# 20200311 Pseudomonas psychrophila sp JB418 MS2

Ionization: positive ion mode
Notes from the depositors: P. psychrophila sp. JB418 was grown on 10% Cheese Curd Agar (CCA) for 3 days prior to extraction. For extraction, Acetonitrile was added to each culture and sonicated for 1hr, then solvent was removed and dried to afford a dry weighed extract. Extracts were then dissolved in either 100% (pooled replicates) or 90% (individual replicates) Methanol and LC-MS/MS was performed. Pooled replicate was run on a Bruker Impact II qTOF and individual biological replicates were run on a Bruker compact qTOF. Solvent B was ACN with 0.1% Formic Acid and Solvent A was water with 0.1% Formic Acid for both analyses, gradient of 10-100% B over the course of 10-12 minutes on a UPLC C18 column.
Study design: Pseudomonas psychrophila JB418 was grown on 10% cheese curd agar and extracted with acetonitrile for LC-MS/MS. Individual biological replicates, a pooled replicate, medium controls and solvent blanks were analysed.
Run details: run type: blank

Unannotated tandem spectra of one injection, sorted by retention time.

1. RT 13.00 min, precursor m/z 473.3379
172.117: 100, 172.185: 2, 173.118: 16, 174.117: 6, 285.039: 2, 286.034: 3, 288.028: 3, 471.108: 4, 471.367: 5

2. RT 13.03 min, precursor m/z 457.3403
149.085: 56, 168.144: 63, 171.004: 52, 172.110: 73, 181.014: 70, 183.112: 58, 196.108: 73, 202.998: 51, 203.165: 52, 213.016: 59, 219.113: 62, 227.196: 100, 283.053: 52, 315.112: 52, 331.099: 52, 388.219: 56, 455.341: 54, 455.391: 94

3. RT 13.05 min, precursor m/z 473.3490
172.116: 17, 173.118: 2, 174.108: 2, 268.022: 1, 270.031: 1, 286.039: 2, 286.073: 1, 300.057: 1, 471.105: 30, 471.323: 2, 471.372: 3, 473.345: 100

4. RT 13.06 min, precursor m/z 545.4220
172.114: 69, 543.399: 100

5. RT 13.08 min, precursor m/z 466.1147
144.951: 13, 145.011: 21, 149.962: 12, 162.955: 15, 172.116: 100, 173.125: 15, 174.110: 13, 184.973: 14, 205.007: 86, 207.004: 35, 214.998: 19, 219.027: 72, 229.018: 42, 229.046: 19, 233.039: 15, 236.998: 12, 247.050: 26, 247.077: 13, 261.047: 12, 263.025: 28, 265.023: 14, 281.039: 17, 296.060: 11, 313.120: 33, 402.184: 12, 406.335: 12, 433.134: 13, 464.319: 35

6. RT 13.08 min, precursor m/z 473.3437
172.116: 48, 173.120: 6, 174.118: 3, 471.099: 3, 471.145: 1, 471.343: 3, 471.430: 1, 473.345: 100

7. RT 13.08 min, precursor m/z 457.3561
165.099: 48, 189.020: 53, 219.052: 52, 233.220: 57, 288.131: 48, 313.160: 93, 313.262: 52, 320.248: 50, 349.183: 51, 384.250: 43, 425.344: 45, 455.210: 53, 455.316: 64, 455.366: 76, 455.388: 100

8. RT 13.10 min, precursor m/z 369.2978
146.064: 17, 180.069: 13, 182.198: 21, 186.156: 12, 242.164: 12, 283.270: 20, 324.337: 100, 325.324: 13, 354.188: 12, 367.232: 14

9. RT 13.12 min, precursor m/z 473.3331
172.116: 100, 173.122: 19, 174.112: 6, 193.982: 2, 210.076: 2, 270.028: 4, 287.038: 2, 288.027: 3, 319.196: 2, 359.220: 2, 404.839: 2, 421.443: 2, 471.105: 7, 471.357: 5

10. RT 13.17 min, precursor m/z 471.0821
172.116: 100, 173.119: 7, 174.111: 3, 286.038: 5, 300.047: 3, 469.384: 7

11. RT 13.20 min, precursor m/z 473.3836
172.116: 100, 173.119: 17, 174.116: 4, 286.033: 2, 471.099: 3, 471.366: 5

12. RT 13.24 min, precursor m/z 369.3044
148.119: 21, 324.322: 100, 325.337: 31, 369.300: 79

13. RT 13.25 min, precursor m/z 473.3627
172.116: 100, 173.119: 15, 174.113: 8, 268.021: 2, 288.033: 3, 471.112: 3, 471.323: 4, 471.358: 7

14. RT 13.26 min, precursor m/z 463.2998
154.985: 6, 159.027: 4, 162.963: 5, 172.115: 53, 173.965: 5, 186.081: 4, 187.968: 4, 191.002: 5, 200.000: 6, 203.998: 7, 205.005: 25, 214.016: 5, 215.000: 14, 218.016: 5, 219.019: 36, 220.031: 4, 229.048: 20, 233.005: 4, 233.040: 6, 247.056: 20, 261.032: 5, 263.034: 15, 281.035: 10, 281.061: 5, 298.049: 6, 313.125: 6, 461.301: 54, 463.305: 100

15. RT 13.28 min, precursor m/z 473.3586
172.115: 100, 173.120: 18, 174.110: 9, 204.092: 4, 268.027: 3, 286.033: 3, 471.098: 3, 471.365: 7

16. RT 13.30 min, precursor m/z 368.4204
210.136: 3, 324.322: 15, 368.425: 100

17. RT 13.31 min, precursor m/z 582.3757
182.188: 3, 380.258: 2, 382.015: 3, 413.208: 2, 466.120: 6, 466.171: 2, 517.347: 2, 580.343: 3, 582.371: 100

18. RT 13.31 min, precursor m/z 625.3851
172.117: 2, 218.072: 2, 387.014: 2, 623.296: 2, 625.389: 100

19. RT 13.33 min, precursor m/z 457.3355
172.119: 48, 227.198: 55, 256.263: 64, 289.097: 58, 316.220: 59, 337.192: 74, 411.179: 59, 434.258: 56, 455.327: 100, 455.375: 82

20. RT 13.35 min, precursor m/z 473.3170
172.117: 100, 173.118: 14, 174.113: 7, 270.024: 2, 471.102: 4, 471.362: 6

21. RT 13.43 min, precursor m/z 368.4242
157.107: 3, 158.098: 3, 260.033: 3, 324.322: 15, 325.327: 5, 366.265: 3, 366.319: 3, 368.423: 100

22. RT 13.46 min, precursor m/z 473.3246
149.944: 3, 172.116: 100, 173.118: 17, 173.166: 3, 174.110: 10, 286.036: 5, 288.035: 2, 302.054: 2, 471.097: 3, 471.317: 4, 471.356: 6, 471.394: 5

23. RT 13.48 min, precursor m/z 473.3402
163.966: 1, 172.116: 34, 173.118: 6, 174.112: 2, 176.109: 1, 204.983: 1, 208.088: 1, 248.013: 1, 286.058: 1, 288.035: 1, 318.234: 1, 471.106: 2, 471.339: 2, 471.371: 2, 471.432: 1, 473.346: 100

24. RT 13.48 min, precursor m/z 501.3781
172.109: 2, 190.021: 2, 192.127: 2, 195.059: 1, 210.116: 1, 236.109: 2, 236.204: 1, 283.032: 1, 303.811: 2, 318.087: 1, 319.128: 1, 330.193: 2, 339.155: 1, 355.089: 2, 382.027: 2, 384.022: 1, 384.049: 2, 384.996: 1, 387.238: 1, 419.280: 1, 437.220: 2, 463.310: 2, 481.016: 1, 481.219: 1, 499.364: 3, 501.375: 100

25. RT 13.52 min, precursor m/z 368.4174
194.112: 12, 213.076: 10, 251.992: 11, 324.321: 100, 325.326: 16

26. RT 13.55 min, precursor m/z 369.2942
158.098: 18, 268.195: 10, 283.274: 16, 324.331: 100, 325.329: 18, 331.358: 11, 369.297: 44

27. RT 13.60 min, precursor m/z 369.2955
198.121: 10, 226.265: 12, 232.086: 9, 267.267: 10, 283.270: 11, 311.297: 10, 324.327: 100, 324.371: 19, 325.326: 14, 369.300: 39

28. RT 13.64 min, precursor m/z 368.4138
324.325: 100, 324.395: 15

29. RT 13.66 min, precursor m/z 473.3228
172.116: 100, 173.116: 13, 174.111: 3, 286.039: 4, 288.036: 2, 300.054: 2, 471.094: 3, 471.127: 2, 471.370: 8

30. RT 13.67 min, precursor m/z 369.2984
283.269: 17, 284.229: 11, 324.330: 100, 325.312: 10, 325.337: 19

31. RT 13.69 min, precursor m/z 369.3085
152.111: 10, 158.098: 16, 172.109: 10, 206.016: 9, 283.259: 15, 324.326: 100, 325.337: 18, 326.366: 12

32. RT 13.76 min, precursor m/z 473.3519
153.942: 1, 172.115: 31, 173.117: 2, 174.117: 1, 191.103: 1, 471.100: 1, 471.335: 2, 473.346: 100

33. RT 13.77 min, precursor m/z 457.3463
145.089: 1, 149.028: 2, 150.086: 1, 200.199: 1, 227.196: 1, 249.181: 1, 313.100: 2, 320.262: 6, 329.092: 2, 334.239: 1, 348.240: 1, 368.242: 1, 369.200: 1, 391.247: 2, 413.225: 1, 455.205: 2, 455.341: 6, 455.394: 2, 457.351: 100

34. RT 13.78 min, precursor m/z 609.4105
173.083: 6, 204.056: 5, 272.052: 5, 545.393: 6, 606.427: 15, 607.445: 14, 609.410: 100

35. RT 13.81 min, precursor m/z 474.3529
172.116: 58, 173.117: 14, 174.112: 6, 179.038: 2, 270.017: 2, 287.033: 2, 302.057: 2, 472.370: 5, 474.347: 100

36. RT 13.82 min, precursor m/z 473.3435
172.116: 31, 173.121: 4, 174.112: 2, 210.114: 1, 270.045: 1, 471.104: 1, 471.331: 2, 471.375: 2, 473.345: 100

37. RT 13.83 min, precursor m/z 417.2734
172.114: 28, 348.219: 20, 415.272: 39, 415.306: 100

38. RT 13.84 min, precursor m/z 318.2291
250.178: 11, 316.225: 100

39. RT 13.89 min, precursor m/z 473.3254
172.116: 100, 173.114: 13, 173.139: 4, 174.113: 4, 182.187: 2, 204.110: 2, 208.066: 3, 224.023: 3, 256.064: 2, 261.028: 2, 271.093: 2, 286.034: 3, 288.038: 3, 320.248: 4, 336.246: 3, 337.107: 3, 345.089: 2, 366.217: 2, 373.171: 3, 389.209: 3, 407.262: 2, 408.804: 3, 430.382: 3, 457.299: 2, 471.115: 6, 471.226: 3, 471.307: 5, 471.358: 6

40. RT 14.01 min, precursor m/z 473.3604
172.116: 100, 172.151: 4, 173.120: 11, 174.112: 12, 186.951: 2, 201.011: 2, 210.104: 2, 221.005: 3, 223.013: 3, 237.229: 2, 254.092: 3, 286.034: 6, 288.035: 3, 312.995: 2, 320.267: 3, 332.246: 2, 396.178: 3, 471.111: 4, 471.371: 11

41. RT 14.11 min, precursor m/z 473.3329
165.010: 3, 166.163: 3, 172.117: 100, 173.122: 12, 174.120: 5, 191.120: 2, 191.962: 2, 202.980: 3, 203.057: 3, 210.075: 2, 210.101: 2, 218.083: 3, 224.087: 2, 241.087: 2, 268.024: 2, 269.011: 5, 288.057: 4, 300.115: 4, 302.041: 3, 333.230: 2, 420.482: 3, 432.409: 2, 441.335: 3, 453.191: 4, 471.128: 6, 471.226: 3, 471.301: 3, 471.366: 18

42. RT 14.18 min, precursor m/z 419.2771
146.984: 5, 177.028: 6, 217.125: 6, 284.107: 6, 284.297: 8, 293.219: 5, 334.236: 8, 352.267: 6, 353.310: 6, 417.283: 88, 419.272: 100

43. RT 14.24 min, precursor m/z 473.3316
172.116: 100, 173.117: 24, 174.112: 9, 196.098: 3, 208.076: 3, 247.217: 2, 268.025: 3, 286.039: 6, 288.039: 4, 319.264: 2, 331.114: 3, 336.253: 3, 380.196: 2, 471.097: 5, 471.338: 7, 471.369: 11

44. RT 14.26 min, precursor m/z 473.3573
172.115: 100, 172.159: 2, 173.070: 2, 173.119: 17, 174.113: 8, 186.110: 3, 209.995: 2, 265.951: 2, 286.037: 4, 288.027: 4, 323.124: 3, 336.247: 2, 337.249: 2, 391.065: 3, 453.156: 3, 471.106: 2, 471.304: 4, 471.376: 7

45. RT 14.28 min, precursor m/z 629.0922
156.084: 6, 158.972: 5, 160.118: 6, 236.933: 10, 387.009: 8, 561.389: 7, 561.430: 5, 562.396: 12, 626.402: 66, 627.421: 27, 629.085: 100

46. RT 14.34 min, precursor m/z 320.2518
318.239: 100, 320.255: 43

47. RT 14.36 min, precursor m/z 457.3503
175.028: 2, 200.204: 2, 256.265: 1, 288.194: 1, 301.148: 1, 320.250: 4, 321.115: 1, 321.255: 2, 324.320: 1, 331.106: 1, 411.263: 1, 432.112: 1, 455.254: 2, 455.330: 3, 457.350: 100

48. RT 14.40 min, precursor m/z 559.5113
173.129: 8, 177.030: 8, 186.866: 8, 197.976: 8, 200.999: 7, 210.109: 9, 236.980: 7, 244.054: 8, 246.077: 7, 285.101: 6, 287.982: 5, 301.131: 8, 305.159: 5, 318.246: 26, 329.208: 7, 330.853: 13, 353.913: 7, 355.177: 6, 384.039: 5, 425.225: 6, 449.346: 5, 475.318: 7, 487.277: 5, 514.397: 7, 520.563: 7, 557.436: 30, 557.795: 5, 559.508: 100

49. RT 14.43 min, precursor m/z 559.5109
158.965: 3, 172.120: 4, 174.135: 2, 177.014: 2, 196.974: 2, 208.144: 3, 218.081: 7, 226.949: 4, 234.022: 2, 266.132: 3, 294.941: 3, 313.255: 4, 327.125: 2, 351.009: 3, 357.224: 3, 359.033: 4, 387.218: 3, 422.949: 2, 461.379: 3, 512.012: 3, 532.127: 3, 532.940: 2, 535.352: 4, 557.271: 4, 557.410: 9, 557.499: 3, 559.513: 100

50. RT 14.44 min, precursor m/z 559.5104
156.138: 3, 164.922: 4, 167.002: 3, 205.003: 3, 220.022: 4, 226.947: 3, 236.059: 4, 236.088: 4, 243.933: 5, 250.144: 3, 254.991: 3, 259.121: 4, 265.976: 3, 281.188: 4, 286.060: 4, 305.163: 3, 320.254: 6, 349.125: 3, 435.025: 3, 443.122: 4, 462.331: 3, 487.789: 4, 517.254: 4, 530.690: 4, 556.445: 4, 557.403: 5, 557.432: 6, 559.518: 100

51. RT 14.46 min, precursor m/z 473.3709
172.116: 100, 173.118: 20, 174.122: 3, 189.028: 2, 286.034: 4, 288.036: 2, 336.242: 2, 471.104: 5, 471.134: 5, 471.271: 3, 471.356: 13
